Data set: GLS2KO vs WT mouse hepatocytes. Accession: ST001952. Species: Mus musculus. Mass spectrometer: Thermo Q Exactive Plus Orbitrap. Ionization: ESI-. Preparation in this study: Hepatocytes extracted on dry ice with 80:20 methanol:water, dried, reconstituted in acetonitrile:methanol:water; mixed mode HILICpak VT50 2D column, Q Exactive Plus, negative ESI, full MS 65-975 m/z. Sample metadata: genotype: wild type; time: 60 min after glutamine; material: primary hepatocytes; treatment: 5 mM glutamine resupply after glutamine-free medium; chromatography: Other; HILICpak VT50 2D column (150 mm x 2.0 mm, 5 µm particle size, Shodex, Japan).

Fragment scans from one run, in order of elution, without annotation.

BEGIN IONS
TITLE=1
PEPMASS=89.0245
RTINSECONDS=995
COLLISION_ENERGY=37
55.2529 453
58.2858 426
60.1088 429
72.8000 550
79.8078 415
89.0245 999
END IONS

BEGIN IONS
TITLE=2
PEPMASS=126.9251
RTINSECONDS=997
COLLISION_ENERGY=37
126.9050 999
END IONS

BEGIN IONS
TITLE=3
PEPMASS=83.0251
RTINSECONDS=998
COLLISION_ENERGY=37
51.2046 55
72.1451 80
83.0251 999
END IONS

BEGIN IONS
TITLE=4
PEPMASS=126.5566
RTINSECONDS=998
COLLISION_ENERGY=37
126.9052 999
127.0513 10
END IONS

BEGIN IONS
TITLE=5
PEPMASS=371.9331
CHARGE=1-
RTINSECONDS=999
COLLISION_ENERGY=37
126.9053 999
END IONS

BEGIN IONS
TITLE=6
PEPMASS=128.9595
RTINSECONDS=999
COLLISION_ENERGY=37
51.0562 444
52.5933 527
67.1613 507
72.2910 999
72.2946 563
77.7960 460
END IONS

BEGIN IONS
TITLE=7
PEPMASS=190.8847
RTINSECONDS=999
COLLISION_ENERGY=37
134.0313 48
159.0666 37
174.8901 286
180.1845 38
190.8849 999
END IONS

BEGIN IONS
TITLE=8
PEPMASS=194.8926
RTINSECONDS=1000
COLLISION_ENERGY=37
126.9052 999
END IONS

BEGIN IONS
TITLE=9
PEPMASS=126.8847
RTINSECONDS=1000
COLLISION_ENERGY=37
126.9051 999
END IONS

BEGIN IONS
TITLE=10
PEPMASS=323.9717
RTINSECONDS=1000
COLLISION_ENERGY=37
62.3929 46
68.0840 41
126.9050 999
133.2666 42
190.3163 45
251.9503 47
END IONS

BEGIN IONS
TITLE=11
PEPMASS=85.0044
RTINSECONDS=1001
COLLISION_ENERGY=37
65.6536 38
72.4003 73
72.4037 44
78.9390 38
82.7881 41
85.0044 999
END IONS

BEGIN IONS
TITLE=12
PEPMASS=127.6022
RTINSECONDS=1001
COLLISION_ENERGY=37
59.8921 344
61.9787 340
71.9717 999
116.1430 357
116.1514 461
125.0870 343
END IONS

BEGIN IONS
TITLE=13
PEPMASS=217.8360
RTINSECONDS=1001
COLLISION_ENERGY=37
126.9050 535
140.6605 35
165.0627 32
199.6242 37
217.8361 999
END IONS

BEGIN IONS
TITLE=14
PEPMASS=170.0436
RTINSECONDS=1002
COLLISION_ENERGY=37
102.0561 999
END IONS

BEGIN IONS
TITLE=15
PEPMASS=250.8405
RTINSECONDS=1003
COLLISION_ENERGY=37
100.9461 999
126.9051 95
250.8406 142
END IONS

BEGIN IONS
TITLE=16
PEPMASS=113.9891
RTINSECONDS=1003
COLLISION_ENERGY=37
71.5732 999
76.6752 233
88.2196 239
107.6421 236
END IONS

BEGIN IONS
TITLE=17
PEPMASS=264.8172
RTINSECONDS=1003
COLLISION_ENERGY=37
50.6375 59
71.3683 56
76.4124 57
98.9491 999
124.2484 69
126.9053 853
END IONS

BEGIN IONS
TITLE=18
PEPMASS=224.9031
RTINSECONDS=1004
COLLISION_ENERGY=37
126.9052 999
END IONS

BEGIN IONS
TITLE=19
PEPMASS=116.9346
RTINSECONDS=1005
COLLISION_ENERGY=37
50.0053 74
51.9021 60
73.0294 463
116.9348 999
END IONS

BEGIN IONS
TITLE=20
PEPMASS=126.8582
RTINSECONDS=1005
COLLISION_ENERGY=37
126.9051 999
127.0480 7
END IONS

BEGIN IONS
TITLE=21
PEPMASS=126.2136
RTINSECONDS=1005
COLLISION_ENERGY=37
50.0846 213
51.4218 247
96.0617 233
126.2133 999
END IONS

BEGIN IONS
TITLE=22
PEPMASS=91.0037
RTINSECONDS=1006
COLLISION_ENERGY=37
51.0793 614
52.4496 563
69.4621 649
72.3932 999
END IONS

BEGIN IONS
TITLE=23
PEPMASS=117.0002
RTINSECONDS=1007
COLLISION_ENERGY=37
73.0296 999
94.0166 110
END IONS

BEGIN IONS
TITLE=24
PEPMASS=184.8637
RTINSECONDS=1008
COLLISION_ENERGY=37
72.6164 63
126.9052 999
174.4860 44
184.8643 371
END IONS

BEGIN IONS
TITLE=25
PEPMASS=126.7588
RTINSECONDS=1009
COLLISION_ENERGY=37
126.9052 999
END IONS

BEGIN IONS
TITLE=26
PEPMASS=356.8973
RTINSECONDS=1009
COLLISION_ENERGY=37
126.9051 999
272.6977 63
303.0070 66
END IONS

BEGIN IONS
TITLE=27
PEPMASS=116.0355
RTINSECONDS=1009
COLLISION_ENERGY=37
66.9212 461
75.9366 481
89.0148 999
END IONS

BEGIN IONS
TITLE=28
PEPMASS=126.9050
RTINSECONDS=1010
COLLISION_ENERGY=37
126.9053 999
END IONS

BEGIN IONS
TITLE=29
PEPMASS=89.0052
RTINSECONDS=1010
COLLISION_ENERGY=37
51.5138 589
73.0197 999
END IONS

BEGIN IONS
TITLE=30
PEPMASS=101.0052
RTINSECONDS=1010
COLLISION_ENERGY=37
84.9513 999
END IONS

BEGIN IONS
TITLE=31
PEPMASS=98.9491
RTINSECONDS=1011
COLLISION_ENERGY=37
82.9542 50
98.9491 999
END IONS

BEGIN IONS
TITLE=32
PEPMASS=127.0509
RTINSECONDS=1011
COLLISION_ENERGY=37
126.9052 999
127.0517 6
END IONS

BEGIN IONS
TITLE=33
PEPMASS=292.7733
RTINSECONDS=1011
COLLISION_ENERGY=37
126.9052 999
292.7735 279
END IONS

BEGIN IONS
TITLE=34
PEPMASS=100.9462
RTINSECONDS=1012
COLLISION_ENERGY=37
84.9514 41
100.9462 999
END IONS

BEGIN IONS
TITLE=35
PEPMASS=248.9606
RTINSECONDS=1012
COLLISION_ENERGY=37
98.9491 999
112.9859 83
126.9051 105
END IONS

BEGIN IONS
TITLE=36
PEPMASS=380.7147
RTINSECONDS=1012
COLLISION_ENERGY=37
126.9052 999
380.7151 118
END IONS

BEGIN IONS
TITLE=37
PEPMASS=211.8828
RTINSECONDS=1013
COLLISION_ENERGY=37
71.0674 135
126.9051 999
211.8828 44
END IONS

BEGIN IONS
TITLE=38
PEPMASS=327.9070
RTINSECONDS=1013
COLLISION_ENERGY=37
126.9052 999
END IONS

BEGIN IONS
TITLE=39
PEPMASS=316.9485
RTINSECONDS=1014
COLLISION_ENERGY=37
51.8037 57
53.2078 58
79.3638 59
94.4147 57
112.9858 999
126.9049 425
197.3285 57
END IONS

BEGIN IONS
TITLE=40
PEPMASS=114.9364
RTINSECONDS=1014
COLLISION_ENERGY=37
50.8168 27
54.0756 29
71.9938 66
86.8071 38
91.5810 30
114.9364 999
END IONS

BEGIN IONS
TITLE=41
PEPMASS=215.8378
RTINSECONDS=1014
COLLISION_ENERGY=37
126.9051 476
215.8380 999
END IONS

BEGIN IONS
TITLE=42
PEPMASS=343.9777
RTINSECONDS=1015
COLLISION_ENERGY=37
80.9964 192
98.9491 999
207.1692 230
289.0995 184
295.6901 168
327.2036 192
END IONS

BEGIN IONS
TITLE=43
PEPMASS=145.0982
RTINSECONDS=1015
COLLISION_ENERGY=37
56.0693 550
136.1115 613
145.0985 999
END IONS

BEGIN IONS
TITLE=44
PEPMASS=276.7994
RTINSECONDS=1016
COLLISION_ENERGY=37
126.9052 981
276.7997 999
END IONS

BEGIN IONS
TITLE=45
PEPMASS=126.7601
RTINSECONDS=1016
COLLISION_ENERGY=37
126.9051 999
END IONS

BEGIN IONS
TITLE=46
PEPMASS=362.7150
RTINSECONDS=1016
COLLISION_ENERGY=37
65.0857 61
75.0690 55
126.9049 774
362.7155 999
END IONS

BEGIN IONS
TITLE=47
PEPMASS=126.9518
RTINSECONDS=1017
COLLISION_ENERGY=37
126.9051 999
END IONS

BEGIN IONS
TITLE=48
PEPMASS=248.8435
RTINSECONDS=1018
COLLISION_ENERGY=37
98.9490 999
112.9857 87
126.9050 105
248.8436 163
END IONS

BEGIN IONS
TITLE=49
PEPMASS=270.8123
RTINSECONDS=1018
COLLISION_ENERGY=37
126.9050 999
END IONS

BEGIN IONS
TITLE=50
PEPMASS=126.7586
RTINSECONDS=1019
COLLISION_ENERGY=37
126.9052 999
END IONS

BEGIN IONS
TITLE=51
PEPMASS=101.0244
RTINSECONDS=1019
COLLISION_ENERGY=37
84.9514 999
END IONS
